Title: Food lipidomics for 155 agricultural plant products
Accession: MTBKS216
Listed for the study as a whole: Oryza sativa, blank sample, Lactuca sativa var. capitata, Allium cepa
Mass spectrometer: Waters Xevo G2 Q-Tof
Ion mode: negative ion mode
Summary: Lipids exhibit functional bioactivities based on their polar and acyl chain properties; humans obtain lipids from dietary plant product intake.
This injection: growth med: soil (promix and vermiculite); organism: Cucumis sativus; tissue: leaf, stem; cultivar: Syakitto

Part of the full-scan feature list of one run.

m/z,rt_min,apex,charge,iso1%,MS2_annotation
598.5158,4.70,9.6e2,1,37,
367.3571,4.70,8.4e2,-,-,
669.4471,4.71,9.0e2,1,26,
197.8087,4.74,1.1e3,-,-,
774.6033,4.75,2.6e3,1,36,
965.5252,4.75,1.6e3,1,82,
989.5448,4.75,1.3e3,-,-,
195.8109,4.75,8.5e2,-,-,
951.5127,4.76,6.3e4,1,76,
968.5045,4.76,4.8e3,1,80,
1065.4890,4.76,3.9e3,1,83,
990.5328,4.76,2.1e3,1,98,
943.4735,4.76,1.0e3,1,88,
1014.5423,4.76,8.2e2,-,-,
941.4888,4.78,2.0e3,1,68,
180.8404,4.79,7.9e2,-,-,
501.3956,4.80,1.3e3,-,-,
768.5533,4.81,6.5e3,1,41,PE 38:3; C43H80NO8P [M-H]-
860.6471,4.83,9.6e3,-,-,C47H90NO12-
850.6176,4.83,4.9e3,1,57,
877.6371,4.83,4.5e3,1,53,
814.6434,4.83,3.8e3,1,56,
974.6255,4.83,2.1e3,1,49,
862.6493,4.83,1.7e3,-,-,
912.6123,4.83,1.0e3,1,46,
508.4744,4.87,1.2e4,1,36,C32H62NO3-
856.6079,4.87,3.3e3,-,-,
571.4711,4.87,1.8e3,-,-,
471.3850,4.88,3.0e3,1,30,
440.4184,4.91,1.7e3,-,-,
804.5681,4.91,8.2e2,-,-,
857.6092,4.91,1.9e3,-,-,
800.5449,4.91,9.4e2,-,-,
776.6197,4.91,9.2e2,-,-,
840.5775,4.91,5.0e3,1,53,
100.9344,4.91,1.3e3,-,-,
158.9760,4.91,1.2e3,-,-,
439.4159,4.92,3.3e3,-,-,
927.6263,4.92,8.9e2,1,82,
180.8404,4.92,8.2e2,-,-,
109.0407,4.92,9.3e2,-,-,
450.3488,4.93,1.5e3,1,32,
935.5193,4.96,1.5e4,1,72,
938.5197,4.96,2.2e3,-,-,
1049.4897,4.96,1.1e3,1,101,
834.6154,4.97,1.2e3,1,47,
999.5278,4.97,1.0e3,-,-,
844.6414,4.97,8.8e2,-,-,
832.6069,4.99,3.1e3,-,-,
842.6301,4.99,2.9e3,-,-,
859.6237,4.99,1.4e3,1,52,
767.5598,5.01,3.2e3,1,49,
843.6339,5.02,1.7e3,-,-,
854.6006,5.02,1.2e3,-,-,
693.4446,5.02,1.0e3,-,-,
853.6067,5.02,9.4e2,-,-,
997.5247,5.02,2.2e3,1,76,
996.7094,5.02,9.4e2,1,59,
461.4011,5.03,4.3e3,1,31,
876.6604,5.04,7.9e2,-,-,
951.5123,5.04,1.0e3,-,-,
997.5151,5.05,2.3e3,-,-,
953.5217,5.05,1.8e3,-,-,
782.5699,5.05,1.5e3,1,59,
865.6313,5.05,1.5e3,-,-,
999.5199,5.05,1.1e3,-,-,
874.6606,5.05,5.1e3,1,59,
864.6343,5.05,2.9e3,1,70,
842.5943,5.05,1.5e3,-,-,
988.6400,5.05,1.3e3,1,60,
952.5156,5.05,8.0e2,-,-,
892.6551,5.06,1.7e3,-,-,
926.6250,5.06,9.4e2,1,54,
828.6602,5.06,1.6e3,-,-,
543.4622,5.06,9.5e2,1,43,
1012.5670,5.06,8.5e2,-,-,
891.6520,5.07,2.8e3,-,-,
866.6360,5.07,1.5e3,1,45,
770.5723,5.08,2.8e3,1,59,
972.5184,5.08,1.0e3,-,-,
829.6572,5.08,9.8e2,-,-,
953.5281,5.08,3.6e3,-,-,
693.4411,5.08,1.1e3,-,-,
855.5987,5.09,8.7e2,-,-,
954.5328,5.11,3.6e3,1,53,
970.5254,5.12,4.7e3,1,61,
522.4919,5.12,9.2e2,-,-,
891.6700,5.13,8.5e2,-,-,
997.5234,5.14,1.6e3,-,-,
693.4505,5.14,8.7e2,1,52,
533.4591,5.14,8.0e2,-,-,
969.5238,5.15,6.5e3,-,-,
878.6200,5.16,2.0e3,-,-,
986.5152,5.16,1.1e3,-,-,
609.5586,5.17,3.2e3,1,43,
972.5202,5.17,1.3e3,-,-,
877.6199,5.17,3.2e3,-,-,
669.4503,5.18,1.1e3,1,36,
453.4327,5.18,2.0e3,1,33,
883.5401,5.18,1.2e3,1,76,
856.6482,5.19,8.4e2,-,-,
698.5939,5.19,6.6e3,1,46,
688.5637,5.19,4.3e3,1,35,
715.5844,5.19,4.2e3,1,45,
812.5708,5.19,3.0e3,1,59,
652.5891,5.19,2.7e3,1,38,
1545.1174,5.21,1.3e3,-,-,
1547.1110,5.21,1.1e3,-,-,
395.3919,5.21,1.0e3,-,-,
955.5276,5.22,4.5e3,-,-,
981.5270,5.22,1.4e3,1,94,
197.8092,5.22,9.9e2,-,-,
927.5087,5.24,3.0e3,1,67,
1037.4541,5.24,9.0e2,-,-,
1082.4173,5.24,7.9e2,-,-,
937.5328,5.26,7.7e5,1,72,
951.5487,5.26,1.9e4,1,79,
938.6880,5.26,6.3e3,1,76,
954.5323,5.28,7.8e3,-,-,
942.5380,5.28,6.8e3,1,12,
796.5854,5.28,4.5e3,1,53,
939.8973,5.28,1.7e3,-,-,
888.6775,5.30,9.3e3,1,65,
842.6723,5.30,2.7e3,1,50,
1051.5112,5.33,5.0e3,1,89,
956.5264,5.33,2.6e3,1,37,
1015.5578,5.33,8.3e2,-,-,
976.5568,5.35,2.8e3,1,74,
975.5667,5.35,2.1e3,-,-,
878.6471,5.35,1.4e3,-,-,
990.5455,5.35,9.5e2,-,-,
1001.5654,5.35,8.4e2,-,-,
995.5575,5.35,8.2e2,1,60,
905.6641,5.37,1.5e3,1,74,
879.6369,5.38,5.2e3,1,62,
536.5069,5.38,2.0e3,1,23,
701.6114,5.38,8.8e2,-,-,
997.5558,5.40,3.4e3,1,61,
869.6110,5.40,2.4e3,-,-,
717.6064,5.40,1.7e3,1,55,
654.6009,5.40,9.6e2,1,25,
468.4486,5.42,9.5e2,1,39,
872.6897,5.44,2.5e3,1,41,
840.5779,5.44,8.0e2,-,-,
824.6679,5.45,2.3e3,-,-,
870.6672,5.46,9.8e3,1,55,C49H92NO11-
860.6401,5.46,3.8e3,1,53,
467.4493,5.46,2.9e3,-,-,
682.6003,5.46,2.7e3,1,48,
826.5865,5.46,2.2e3,1,74,
666.6069,5.46,2.2e3,1,61,
984.6492,5.46,1.2e3,1,66,
699.5936,5.46,1.2e3,-,-,
712.6105,5.47,5.6e3,1,38,
729.6011,5.47,4.3e3,1,40,
887.6593,5.47,3.4e3,1,49,
702.5820,5.47,3.3e3,1,35,
795.5912,5.47,2.5e3,-,-,
922.6270,5.48,1.1e3,-,-,
975.7287,5.48,1.0e3,-,-,
683.6119,5.48,9.8e2,-,-,
765.6243,5.48,1.9e3,-,-,
825.6736,5.48,1.1e3,-,-,
867.6408,5.50,1.5e3,-,-,
974.7261,5.51,1.3e3,-,-,
766.6272,5.51,8.5e2,-,-,
409.4063,5.51,1.7e3,-,-,
868.6131,5.51,3.1e3,-,-,
810.6050,5.52,6.0e3,1,80,
896.6384,5.52,9.1e2,-,-,
902.6960,5.52,5.3e3,1,55,
559.4723,5.52,1.3e3,-,-,
109.0416,5.52,9.7e2,-,-,
919.6863,5.53,2.8e3,1,43,
856.6914,5.53,2.0e3,1,48,
1000.5935,5.53,8.4e2,-,-,
998.5595,5.53,8.0e2,-,-,
879.6384,5.54,5.8e3,1,63,
892.6662,5.54,2.7e3,1,78,
489.4336,5.54,2.6e3,-,-,
490.4392,5.54,1.5e3,-,-,
995.5792,5.54,1.1e3,1,75,
798.6026,5.55,6.5e3,1,41,PE 40:2; C45H86NO8P [M-H]-
178.8430,5.57,2.1e3,-,-,
952.5549,5.57,1.6e3,1,59,
176.8435,5.57,1.5e3,-,-,
180.8418,5.57,1.0e3,-,-,
937.5357,5.59,8.4e4,1,72,
954.5263,5.59,5.6e3,1,82,
976.5561,5.59,2.6e3,1,66,
975.5624,5.59,1.8e3,-,-,
180.8399,5.59,8.3e2,-,-,
1051.5156,5.60,3.9e3,1,98,
927.5067,5.60,1.8e3,1,69,
571.4952,5.60,1.6e3,1,34,
987.5646,5.60,1.3e3,1,89,
979.5402,5.60,8.4e2,-,-,
195.8100,5.60,8.4e2,-,-,
951.5478,5.62,2.0e3,-,-,
999.5619,5.62,1.0e3,1,56,
